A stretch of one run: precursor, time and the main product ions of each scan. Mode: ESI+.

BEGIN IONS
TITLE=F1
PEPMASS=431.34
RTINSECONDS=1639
371.2380 13
386.0944 7
387.0580 19
388.2036 7
389.0964 4
403.2604 8
404.2171 4
413.2357 100
414.1660 20
END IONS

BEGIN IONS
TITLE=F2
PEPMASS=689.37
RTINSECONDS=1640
255.1497 11
343.1989 12
527.5116 11
544.3486 14
551.2644 11
561.2960 34
602.5602 11
606.9572 15
621.2073 17
630.3591 12
643.1637 22
644.2552 14
645.3656 48
647.1752 11
653.1266 11
670.4673 27
671.4098 100
672.3448 13
END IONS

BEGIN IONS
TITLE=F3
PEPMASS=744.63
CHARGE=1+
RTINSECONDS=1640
357.2670 12
420.1880 15
443.3087 11
617.2526 21
631.3531 19
661.9580 16
662.8975 13
665.1779 16
669.6736 14
672.4943 13
683.1397 11
685.2281 24
700.2627 22
708.4450 11
713.0033 11
717.4009 16
726.3231 100
727.1899 66
END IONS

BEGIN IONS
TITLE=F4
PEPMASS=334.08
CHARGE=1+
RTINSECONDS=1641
188.1264 8
260.1891 6
262.1778 10
270.2187 7
272.1165 16
273.2036 7
274.1560 8
275.0967 13
276.1731 6
288.1380 24
289.0956 21
290.1192 18
291.1469 8
298.1089 11
306.0682 22
315.1467 31
316.1813 100
317.0846 14
END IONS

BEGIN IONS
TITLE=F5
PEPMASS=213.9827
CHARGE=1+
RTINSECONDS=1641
133.1136 13
154.0692 13
157.0236 10
158.0625 35
168.1548 47
169.1051 15
169.9835 24
171.0511 17
172.0920 39
172.9203 59
182.1168 16
185.0914 20
185.9892 39
194.9827 30
196.0813 100
197.0194 25
198.1586 27
199.1049 35
END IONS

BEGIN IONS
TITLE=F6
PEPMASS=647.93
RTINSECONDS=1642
375.4388 13
401.1416 14
419.3414 16
435.3257 15
453.9348 20
509.2141 15
519.4115 37
520.3682 30
531.3821 17
566.9213 16
603.4066 17
604.3010 30
605.3251 18
611.9557 14
620.2048 21
628.5683 16
629.3053 100
630.0919 71
END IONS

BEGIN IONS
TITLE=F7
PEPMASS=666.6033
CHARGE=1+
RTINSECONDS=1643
317.2445 17
479.0174 22
519.8718 20
535.2734 24
539.5016 48
594.4431 14
602.5005 16
605.5976 20
606.3387 14
619.6961 21
622.1821 24
625.7813 20
631.1693 25
638.6475 20
648.3099 100
649.1005 39
650.3398 21
657.3704 18
END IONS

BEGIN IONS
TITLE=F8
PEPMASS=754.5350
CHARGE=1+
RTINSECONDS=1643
571.4065 20
695.3478 100
710.3376 7
736.3268 10
737.4238 5
END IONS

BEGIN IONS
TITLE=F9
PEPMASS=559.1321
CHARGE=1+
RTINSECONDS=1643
387.1854 10
399.3465 10
409.3477 9
413.3425 9
431.1171 9
432.1513 12
513.1883 12
514.2426 24
515.3055 47
516.3250 10
522.3099 9
523.0709 12
523.5973 16
530.3391 17
532.3163 15
540.2564 55
541.3051 100
542.2183 35
END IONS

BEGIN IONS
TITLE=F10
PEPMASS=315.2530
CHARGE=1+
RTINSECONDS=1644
185.0218 19
241.0793 100
256.1586 4
258.9377 13
272.0689 4
297.0798 24
298.2075 8
END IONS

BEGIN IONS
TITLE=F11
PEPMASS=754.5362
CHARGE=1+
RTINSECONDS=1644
305.1864 5
359.3796 5
440.2467 5
504.6006 4
571.4573 7
572.3620 9
591.7480 5
594.0242 5
627.3675 6
642.5437 4
695.3240 38
696.2941 100
703.1479 5
708.8976 8
711.3143 12
719.0153 9
737.1830 17
737.7328 5
END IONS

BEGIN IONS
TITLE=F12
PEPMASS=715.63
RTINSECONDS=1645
344.7898 32
373.2488 27
399.2000 44
400.1151 43
423.2315 35
431.3657 38
459.2682 40
533.1373 31
569.4689 28
653.4544 52
656.2902 36
657.1503 36
668.7766 35
670.9507 44
672.3923 39
678.9929 32
697.1730 100
697.8764 32
END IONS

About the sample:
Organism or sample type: Ircinia campana
MS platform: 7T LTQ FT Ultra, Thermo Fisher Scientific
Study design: Dissolved organic matter in reef seawater was profiled to test how sponge metabolism changes its composition. Seawater entering (inhalant) and exiting (exhalent) two Caribbean sponge species was compared with off reef seawater.
Material: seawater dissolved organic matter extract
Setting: near-shore hard bottom reef
Treatment: exhalent seawater
Method: reverse phase LC, positive ESI, FT-ICR
Study: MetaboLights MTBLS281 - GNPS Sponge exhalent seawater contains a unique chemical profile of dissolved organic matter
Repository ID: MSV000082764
